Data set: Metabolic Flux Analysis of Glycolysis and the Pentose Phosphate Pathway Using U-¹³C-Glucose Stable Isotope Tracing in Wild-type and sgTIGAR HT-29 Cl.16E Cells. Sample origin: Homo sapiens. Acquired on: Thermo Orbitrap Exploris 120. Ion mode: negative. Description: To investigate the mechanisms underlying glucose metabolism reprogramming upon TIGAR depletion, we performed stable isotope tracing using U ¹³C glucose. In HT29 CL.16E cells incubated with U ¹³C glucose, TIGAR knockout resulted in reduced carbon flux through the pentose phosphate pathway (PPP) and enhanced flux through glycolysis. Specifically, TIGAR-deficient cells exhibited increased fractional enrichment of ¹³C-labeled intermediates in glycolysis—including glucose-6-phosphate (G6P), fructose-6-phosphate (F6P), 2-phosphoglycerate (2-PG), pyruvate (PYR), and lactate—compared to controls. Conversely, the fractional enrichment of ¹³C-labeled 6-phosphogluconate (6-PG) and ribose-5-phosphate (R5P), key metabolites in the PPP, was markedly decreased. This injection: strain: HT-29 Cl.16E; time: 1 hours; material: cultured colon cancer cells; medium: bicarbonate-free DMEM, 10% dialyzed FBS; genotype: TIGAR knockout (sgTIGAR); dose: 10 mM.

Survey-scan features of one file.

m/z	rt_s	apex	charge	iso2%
139.9846	185	4.6e5	-	-
362.0809	185	3.5e5	1	-
146.0459	185	3.3e5	-	-
253.1446	185	2.5e5	-	-
501.1419	185	1.9e5	-	-
201.0493	186	6.0e5	1	-
255.1326	186	1.3e6	1	4
419.1388	186	2.2e5	1	-
194.9058	186	2.1e5	-	-
116.9285	186	6.0e5	-	-
85.0043	186	4.0e5	-	-
117.0751	188	1.2e6	-	-
119.0350	188	2.4e5	-	-
130.0510	188	2.0e5	-	-
209.0238	189	2.1e5	-	-
85.0043	189	4.5e5	-	-
130.0874	190	1.2e6	-	-
143.9915	190	5.7e5	-	-
116.9725	191	3.4e5	-	-
189.0405	191	2.4e5	1	-
119.9470	191	5.0e5	-	-
168.9894	191	3.0e5	-	-
146.0459	191	2.0e5	-	-
87.0451	191	9.5e5	-	-
116.9725	191	3.6e5	-	-
114.0561	191	6.4e5	-	-
134.8947	191	4.8e5	-	-
514.6730	191	2.9e5	1	-
116.9286	192	6.6e5	-	-
85.0043	192	3.9e5	-	-
119.9470	192	5.9e5	-	-
121.9441	192	2.1e5	-	-
92.9280	192	1.9e5	-	-
92.0345	192	7.9e5	-	-
154.9474	192	5.3e5	-	-
196.0591	192	5.0e5	-	-
116.9725	192	4.2e5	-	-
172.9579	192	3.4e5	-	-
232.9247	192	2.9e5	-	-
143.9915	193	5.2e5	-	-
130.0874	193	1.1e6	-	-
130.0874	194	1.2e6	-	-
92.0345	194	8.5e5	-	-
134.8947	194	2.9e5	-	-
172.0146	194	1.9e5	-	-
172.0147	195	2.1e5	-	-
116.9286	195	4.4e5	-	-
199.0336	195	3.7e5	1	-
360.0652	195	3.2e5	-	-
442.0683	195	2.9e5	-	-
272.0453	195	2.0e5	-	-
209.0238	195	3.0e5	-	-
196.0591	196	1.5e6	1	-
256.0677	196	4.9e5	1	7
251.1013	196	4.6e5	1	-
278.0622	196	1.9e5	1	-
130.0874	196	1.3e6	-	-
92.0345	196	8.3e5	-	-
119.0350	196	6.1e5	1	-
116.9286	196	4.9e5	-	-
199.0336	196	3.7e5	-	-
119.9470	196	3.4e5	-	-
134.0472	196	2.3e5	1	-
338.0709	196	1.9e5	-	-
146.9660	197	1.7e6	-	-
217.0030	197	9.7e5	-	-
168.9894	197	2.5e5	-	-
165.0193	198	2.8e5	-	-
121.0295	198	2.6e5	-	-
329.0942	198	2.0e5	-	-
203.0231	198	3.4e5	-	-
165.0193	199	2.8e5	1	-
121.0295	199	3.5e5	1	-
129.0194	199	2.8e5	-	-
189.0405	199	1.3e6	1	-
146.0459	199	4.4e5	-	-
93.0345	199	2.0e5	-	-
202.0485	200	1.4e6	-	-
366.0547	200	5.0e5	-	-
344.0986	200	2.1e5	1	-
130.0874	200	1.2e6	-	-
202.0263	200	3.0e5	-	-
344.0601	200	2.5e5	1	-
284.0517	201	1.1e6	1	-
119.0503	201	7.9e5	-	-
322.0783	201	2.9e5	-	-
443.0602	201	2.3e5	-	-
74.0247	201	2.2e5	-	-
85.0043	201	4.9e5	-	-
218.0225	201	3.2e5	-	-
116.0717	201	1.9e6	-	-
92.0345	201	7.2e5	-	-
441.0811	201	3.6e5	1	36
300.0256	201	2.6e5	-	-
789.2353	201	2.4e5	1	-
72.0091	201	2.3e5	-	-
136.0768	201	1.9e5	-	-
239.0597	201	1.8e5	-	-
690.1647	201	1.8e5	1	-
202.0485	201	1.7e6	1	-
238.0252	201	1.3e6	1	32
399.0963	201	1.1e6	1	7
146.0459	201	1.1e6	1	-
119.0503	201	1.0e6	1	-
231.0235	201	7.8e5	1	-
116.9286	201	7.4e5	-	-
93.0346	201	7.3e5	1	-
421.0783	201	7.1e5	1	10
586.1783	201	5.3e5	1	-
468.1000	201	4.1e5	1	-
624.1343	201	2.6e5	1	-
349.1017	201	2.6e5	-	-
811.2165	201	2.3e5	1	-
281.0182	201	2.2e5	-	-
644.1371	201	1.8e5	1	37
217.9915	201	1.8e5	-	-
202.0788	202	8.9e5	1	-
102.0197	202	5.7e5	-	-
608.1604	202	5.3e5	1	6
487.1074	202	3.7e5	1	-
203.0866	202	3.7e5	-	-
576.1398	202	2.8e5	1	-
74.0247	202	2.7e5	-	-
373.0839	202	2.4e5	-	-
112.0517	202	4.0e5	-	-
273.1245	202	2.7e5	1	-
463.0631	202	2.4e5	-	-
569.1105	202	1.9e5	-	-
229.1346	202	1.0e6	1	-
116.9286	202	7.3e5	-	-
362.1456	202	6.9e5	1	-
427.0862	202	4.9e5	-	-
591.0925	202	1.8e5	-	-
134.0472	202	2.3e5	-	-
370.1402	203	7.3e5	1	53
448.0578	203	3.7e5	1	-
263.9943	203	1.8e5	-	-
101.0244	203	2.3e5	-	-
375.1411	203	7.2e5	1	-
369.1210	203	2.0e5	1	-
530.0608	203	1.8e5	1	-
305.0231	204	3.0e5	1	-
374.1447	204	1.9e5	-	-
143.9915	204	2.7e5	-	-
387.0262	204	2.2e5	-	-
116.9725	205	3.3e5	-	-
94.9251	205	5.1e5	-	-
92.9280	205	1.2e6	-	-
119.9470	205	1.1e6	-	-
121.9441	205	3.7e5	-	-
162.8389	205	3.4e5	-	-
153.8686	205	1.1e6	-	-
92.0345	205	8.6e5	-	-
185.0762	205	2.2e5	-	-
160.8420	206	1.5e6	-	-
132.9002	206	6.5e5	-	-
116.9286	206	5.7e5	-	-
201.8020	206	4.1e5	-	-
177.9031	206	2.1e5	-	-
199.8050	206	1.7e6	-	-
155.8656	206	8.6e5	-	-
168.8362	206	6.3e5	-	-
172.8301	206	4.4e5	1	50
144.8664	206	2.8e5	-	-
172.8425	206	2.5e5	-	-
207.0681	206	2.0e5	-	-
146.8635	206	1.9e5	-	-
174.8395	206	1.9e5	-	-
308.9376	206	1.9e5	-	-
155.9111	206	1.8e6	1	74
170.8333	206	1.0e6	-	-
211.0727	206	3.6e5	-	-
560.5911	206	3.0e5	-	-
178.8582	206	2.2e5	-	-
574.5678	206	1.9e5	-	-
172.8320	206	1.9e5	-	-
126.9051	206	1.8e5	-	-
268.8009	207	1.9e6	-	-
135.8948	207	1.7e6	1	33
116.0717	207	1.2e6	-	-
266.8039	207	1.1e6	-	-
270.7980	207	1.0e6	-	-
208.8453	207	5.4e5	-	-
273.9894	207	4.3e5	-	-
502.6325	207	3.3e5	-	-
275.9865	207	3.1e5	-	-
212.8394	207	3.0e5	-	-
134.0473	207	3.0e5	-	-
326.7596	207	2.7e5	-	-
328.7566	207	2.5e5	-	-
578.5622	207	2.5e5	-	-
562.5879	207	2.5e5	-	-
500.6353	207	2.4e5	-	-
576.5652	207	2.3e5	-	-
442.6768	207	2.3e5	-	-
504.6299	207	2.2e5	-	-
558.5939	207	2.2e5	-	-
810.3968	207	2.1e5	-	-
444.6738	207	2.1e5	-	-
826.3707	207	1.9e5	-	-
580.5592	207	1.9e5	-	-
126.0197	207	1.8e5	-	-
794.4224	207	1.8e5	-	-
194.9058	207	8.0e5	-	-
74.0239	207	7.7e5	-	-
210.8423	207	7.3e5	-	-
164.8361	207	7.0e5	-	-
152.8837	207	6.5e5	-	-
150.8866	207	5.7e5	-	-
118.0412	207	5.6e5	-	-
257.8191	207	3.7e5	-	-
272.7951	207	3.5e5	-	-
348.9327	207	3.5e5	-	-
169.8315	207	3.5e5	-	-
105.0378	207	3.3e5	-	-
284.7749	207	3.2e5	-	-
245.0433	207	3.1e5	-	-
518.6065	207	3.0e5	-	-
174.8609	207	2.9e5	-	-
345.9329	207	2.8e5	-	-
178.8588	207	2.8e5	-	-
177.8600	207	2.8e5	-	-
342.9338	207	2.8e5	-	-
152.9367	207	2.7e5	-	-
346.9316	207	2.7e5	-	-
516.6095	207	2.7e5	-	-
200.8062	207	2.6e5	-	-
458.6508	207	2.4e5	-	-
286.7718	207	2.4e5	-	-
113.0245	207	2.2e5	-	-
209.0667	207	2.2e5	-	-
198.8089	207	2.2e5	-	-
158.8467	207	2.1e5	-	-
344.9320	207	1.9e5	-	-
278.9812	207	1.9e5	-	-
520.6035	207	1.9e5	-	-
460.6480	207	1.9e5	-	-
812.3938	207	1.9e5	-	-
157.9082	207	1.4e6	1	25
372.1289	207	1.3e6	-	-
166.8366	207	1.2e6	-	-
164.8378	207	1.1e6	-	-
222.0466	207	1.0e6	-	-
185.0762	207	1.0e6	-	-
168.8320	207	9.6e5	-	-
288.0536	207	9.1e5	-	-
378.1422	207	8.8e5	-	-
271.0394	207	7.7e5	-	-
285.0015	207	6.0e5	-	-
367.1053	207	5.9e5	-	-
96.9221	207	5.4e5	-	-
483.1194	207	5.1e5	-	-
319.0065	207	5.1e5	-	-
180.8596	207	4.1e5	-	-
146.8668	207	4.1e5	-	-
285.0455	207	3.7e5	-	-
123.0484	207	3.5e5	-	-
381.1499	207	2.7e5	-	-
101.0244	207	2.5e5	-	-
89.0429	207	2.5e5	-	-
372.1221	207	2.2e5	-	-
133.8871	207	2.2e5	-	-
258.1096	207	2.2e5	-	-
227.0222	207	2.1e5	-	-
377.1457	207	2.1e5	-	-
283.0938	207	2.0e5	-	-
192.0336	207	2.0e5	-	-
275.0540	207	2.0e5	-	-
321.0035	207	1.8e5	-	-
161.8424	207	1.8e5	-	-
92.0345	207	1.8e6	-	-
283.0298	207	8.7e5	-	-
324.0303	207	6.0e5	-	-
80.9652	207	4.2e5	-	-
144.8697	207	3.9e5	-	-
167.0657	207	3.6e5	-	-
299.0302	207	2.8e5	-	-
225.0542	207	2.8e5	-	-
282.0335	207	2.4e5	-	-
290.0497	207	2.1e5	-	-
108.9020	207	1.8e5	-	-
142.9729	208	3.7e5	-	-
132.8679	208	7.1e5	-	-
82.9541	208	3.2e5	-	-
193.9791	208	2.7e5	-	-
873.3415	208	1.8e5	-	-
92.9280	209	1.6e6	-	-
695.9981	209	2.1e5	-	-
838.0055	209	4.1e5	-	-
70.9461	209	3.0e5	-	-
219.1067	209	2.7e5	-	-
838.6712	209	2.4e5	-	-
221.0590	209	2.5e5	-	-
116.0353	210	2.2e5	-	-
92.0345	210	1.4e6	-	-
195.9761	210	3.1e5	-	-
307.1122	210	3.3e5	1	-
253.1446	210	2.1e5	-	-
839.0044	210	1.9e5	-	-
694.6668	211	2.6e5	-	-
694.0009	211	2.4e5	-	-
943.0135	211	1.8e5	2	-
730.0021	211	1.8e5	-	-
129.0324	211	5.1e5	-	-
140.9759	211	4.0e5	-	-
221.9580	211	2.9e5	-	-
874.0070	211	2.3e5	-	-
72.9431	211	2.0e5	-	-
92.0345	211	1.4e6	-	-
82.9541	211	1.3e6	-	-
837.3401	211	2.7e5	-	-
695.3327	211	2.5e5	-	-
840.0026	211	2.2e5	-	-
105.0193	211	1.8e5	-	-
136.8917	211	1.7e6	-	-
836.0081	211	3.2e5	-	-
126.0310	211	2.6e5	-	-
94.9251	212	1.8e6	-	-
134.8649	212	1.2e6	-	-
82.0298	212	2.1e5	-	-
838.5045	212	1.8e5	-	-
872.6761	212	2.6e5	-	-
223.9552	212	2.5e5	-	-
197.9732	212	2.3e5	-	-
99.9258	212	8.2e5	-	-
117.0194	212	5.3e5	-	-
201.0710	212	3.8e5	-	-
80.9651	212	2.9e5	-	-
946.0100	212	2.6e5	-	-
134.8661	213	6.8e5	-	-
78.9590	213	6.0e5	-	-
158.9390	213	3.1e5	-	-
87.9726	213	2.3e5	-	-
839.3369	213	1.9e5	-	-
92.0345	213	1.8e6	-	-
112.9856	213	9.1e5	-	-
116.0353	213	8.5e5	-	-
133.0143	213	2.8e5	-	-
696.6640	213	1.8e5	-	-
167.8344	213	1.2e6	-	-
136.8633	213	5.5e5	-	-
102.0197	213	4.7e5	-	-
118.9926	213	4.4e5	-	-
111.0088	213	2.1e5	-	-
80.9652	214	6.2e5	-	-
132.9002	214	4.6e5	-	-
142.0510	214	4.1e5	-	-
145.0619	214	2.5e5	-	-
154.9474	214	1.8e5	-	-
78.9590	214	6.8e5	-	-
276.9316	214	5.0e5	-	-
220.0931	214	4.5e5	-	-
217.0830	214	1.8e5	-	-
112.9225	214	6.6e5	-	-
73.0295	214	3.2e5	-	-
148.0523	214	3.1e5	-	-
92.0344	214	1.9e6	-	-
157.9082	215	1.2e6	-	-
88.0404	215	6.0e5	-	-
198.9543	215	5.3e5	-	-
258.9211	215	3.1e5	-	-
314.1360	215	2.8e5	-	-
148.8638	215	1.9e5	-	-
167.8344	215	1.5e6	-	-
104.0353	215	5.8e5	-	-
84.0455	215	4.7e5	-	-
191.0197	215	4.6e5	-	-
72.0455	215	2.5e5	-	-
318.0101	215	2.1e5	-	-
221.0466	215	2.1e5	-	-
82.9541	215	1.6e6	-	-
96.9696	215	8.9e5	-	-
78.9590	215	7.8e5	-	-
319.0065	215	6.9e5	1	43
180.8596	215	5.6e5	-	-
158.9391	215	4.8e5	-	-
130.0510	215	2.9e5	-	-
221.0459	215	2.6e5	-	-
100.0404	215	2.6e5	-	-
283.0298	215	8.6e5	1	-
98.0247	215	6.9e5	-	-
84.9512	215	6.2e5	-	-
129.8930	215	5.2e5	-	-
178.8588	215	4.2e5	-	-
318.9798	215	3.3e5	-	-
227.0222	215	2.3e5	-	-
174.8609	216	3.7e5	-	-
211.0726	216	3.1e5	-	-
154.9157	216	2.5e5	-	-
282.0335	216	2.3e5	-	-
135.8948	216	1.4e6	-	-
288.0536	216	7.3e5	-	-
324.0303	216	6.6e5	-	-
271.0394	216	5.9e5	-	-
483.1194	216	5.4e5	-	-
182.8616	216	2.7e5	-	-
290.0497	216	2.3e5	-	-
179.8601	216	2.1e5	-	-
482.1235	216	1.9e5	-	-
176.8593	216	1.8e5	-	-
